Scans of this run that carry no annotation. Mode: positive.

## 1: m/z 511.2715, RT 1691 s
365.140 = 37
367.723 = 38
422.867 = 22
442.056 = 39
442.857 = 100
455.424 = 63
463.706 = 20
464.902 = 49
465.834 = 54
470.422 = 20

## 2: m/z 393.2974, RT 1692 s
149.039 = 100
150.171 = 32
209.076 = 26
256.764 = 22
266.086 = 23
278.697 = 25
279.968 = 19
334.015 = 17
345.848 = 36
362.221 = 28

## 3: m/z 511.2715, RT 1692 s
296.674 = 16
311.661 = 19
344.671 = 14
419.143 = 12
442.229 = 27
442.821 = 52
450.725 = 12
455.048 = 100
463.862 = 12
475.391 = 35

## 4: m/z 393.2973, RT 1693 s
149.078 = 81
150.106 = 60
167.086 = 100
167.982 = 32
267.110 = 34
318.770 = 29
324.192 = 82
325.138 = 50
335.214 = 51
346.266 = 32

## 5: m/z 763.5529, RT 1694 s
311.088 = 38
490.872 = 82
586.406 = 47
607.206 = 34
610.148 = 38
646.787 = 52
694.322 = 84
703.101 = 73
717.846 = 100
727.962 = 44

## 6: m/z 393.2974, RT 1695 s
149.024 = 82
150.149 = 28
167.079 = 55
277.177 = 31
324.117 = 100
324.950 = 34
346.948 = 83
348.043 = 43
352.089 = 73
361.395 = 30

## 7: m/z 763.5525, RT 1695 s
478.327 = 67
526.426 = 29
636.948 = 38
694.281 = 70
703.076 = 33
704.429 = 79
705.073 = 28
716.015 = 53
716.903 = 93
719.052 = 100

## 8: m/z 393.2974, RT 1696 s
149.089 = 57
279.212 = 57
306.253 = 77
306.822 = 53
308.846 = 59
310.365 = 50
333.239 = 70
347.195 = 58
352.096 = 100
361.298 = 89

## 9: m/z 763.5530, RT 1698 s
412.822 = 23
489.087 = 33
577.464 = 25
627.161 = 41
627.755 = 100
628.358 = 37
676.627 = 25
694.759 = 38
700.003 = 52
716.686 = 86

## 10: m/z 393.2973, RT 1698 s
148.965 = 70
150.054 = 100
267.141 = 35
306.812 = 34
308.860 = 38
325.064 = 35
347.068 = 64
348.380 = 65
351.080 = 52
352.227 = 39

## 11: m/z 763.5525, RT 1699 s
570.798 = 43
609.483 = 43
626.402 = 77
627.050 = 66
663.132 = 64
686.838 = 50
694.841 = 100
716.225 = 45
717.800 = 71
720.371 = 41

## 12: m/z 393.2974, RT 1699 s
149.107 = 100
167.063 = 41
281.119 = 40
306.960 = 18
308.900 = 51
323.118 = 19
325.007 = 43
347.062 = 26
350.392 = 18
352.085 = 39

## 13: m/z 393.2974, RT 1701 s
149.013 = 100
266.836 = 26
279.954 = 25
309.018 = 26
324.946 = 18
332.875 = 20
347.020 = 55
348.217 = 20
350.914 = 23
351.958 = 35

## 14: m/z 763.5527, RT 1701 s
404.483 = 65
481.555 = 47
579.819 = 50
585.490 = 44
595.365 = 45
626.351 = 100
626.980 = 70
636.398 = 67
647.519 = 64
694.253 = 46

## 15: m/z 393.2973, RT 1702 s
149.016 = 100
149.963 = 87
256.979 = 39
281.248 = 37
325.061 = 67
335.787 = 68
352.266 = 45
357.356 = 71
360.307 = 57
393.301 = 45

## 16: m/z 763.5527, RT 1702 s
459.686 = 48
556.196 = 32
559.839 = 71
583.554 = 67
620.007 = 88
626.411 = 53
663.130 = 72
704.578 = 48
716.641 = 100
717.160 = 55

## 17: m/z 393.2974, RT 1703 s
166.985 = 79
168.045 = 47
256.803 = 100
266.849 = 48
308.964 = 79
312.264 = 76
333.041 = 49
336.074 = 41
347.106 = 65
347.951 = 65

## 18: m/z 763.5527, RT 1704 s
635.662 = 58
637.721 = 100
671.927 = 32
680.035 = 76
694.497 = 58
704.105 = 40
704.912 = 63
705.549 = 50
716.944 = 54
717.718 = 37

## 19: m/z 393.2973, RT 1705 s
149.003 = 80
150.033 = 100
167.141 = 32
206.955 = 33
225.077 = 25
279.873 = 40
307.782 = 37
317.731 = 27
324.137 = 67
325.190 = 58

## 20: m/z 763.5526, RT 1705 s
365.364 = 31
537.110 = 80
585.434 = 53
620.276 = 30
635.291 = 100
650.296 = 37
682.464 = 32
694.927 = 37
726.786 = 30
728.605 = 88

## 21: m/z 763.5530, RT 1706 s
412.652 = 39
558.089 = 39
626.603 = 53
628.129 = 100
637.549 = 36
648.707 = 56
654.417 = 38
695.575 = 51
699.086 = 52
717.237 = 69

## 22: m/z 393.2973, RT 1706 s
149.024 = 100
149.891 = 59
277.721 = 23
279.777 = 29
310.124 = 29
314.965 = 24
325.073 = 33
333.059 = 48
334.811 = 26
346.731 = 50

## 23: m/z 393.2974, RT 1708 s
149.111 = 100
150.099 = 71
256.075 = 31
279.080 = 23
279.911 = 32
307.189 = 25
308.812 = 42
311.956 = 28
323.917 = 31
324.962 = 42

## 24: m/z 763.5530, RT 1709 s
421.219 = 21
502.074 = 24
558.978 = 26
626.907 = 25
636.830 = 32
643.520 = 23
695.115 = 100
703.496 = 40
716.409 = 34
717.301 = 35

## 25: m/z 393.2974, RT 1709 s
149.030 = 100
149.984 = 98
167.184 = 25
181.188 = 25
281.239 = 31
307.927 = 31
324.075 = 45
324.973 = 33
346.732 = 45
357.167 = 43

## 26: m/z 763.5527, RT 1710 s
386.768 = 30
505.882 = 36
626.867 = 35
627.714 = 46
661.330 = 34
685.983 = 47
694.694 = 100
716.793 = 74
717.488 = 52
727.438 = 91

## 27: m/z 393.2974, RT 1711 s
149.097 = 100
150.117 = 49
167.109 = 46
167.839 = 28
275.099 = 26
308.066 = 45
325.049 = 46
350.952 = 41
361.067 = 31
365.288 = 28

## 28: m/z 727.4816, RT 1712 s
596.992 = 56
609.091 = 65
641.448 = 73
642.581 = 57
658.657 = 86
659.590 = 79
660.511 = 70
680.484 = 100
681.044 = 60
681.903 = 61

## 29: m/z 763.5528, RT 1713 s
576.355 = 57
620.746 = 80
639.594 = 52
647.812 = 42
682.233 = 50
694.705 = 95
695.660 = 79
714.666 = 73
716.762 = 100
720.212 = 43

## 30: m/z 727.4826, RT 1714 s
590.789 = 64
599.459 = 100
600.136 = 41
600.670 = 55
601.411 = 56
641.840 = 45
642.796 = 90
658.803 = 57
680.172 = 33
680.836 = 57

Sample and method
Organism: Thalassiosira pseudonana
Instrument: Thermo Scientific LTQ FT Ultra
Study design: The study characterizes dissolved organic matter produced by the diatom Thalassiosira pseudonana using untargeted metabolomics. It profiles both intracellular (endo) and extracellular (exo) metabolites.
Extract: 90:10 water:acetonitrile
Method: reverse phase LC, LTQ FT Ultra, ESI positive
Project: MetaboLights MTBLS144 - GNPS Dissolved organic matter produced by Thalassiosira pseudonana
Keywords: Thalassiosira pseudonana
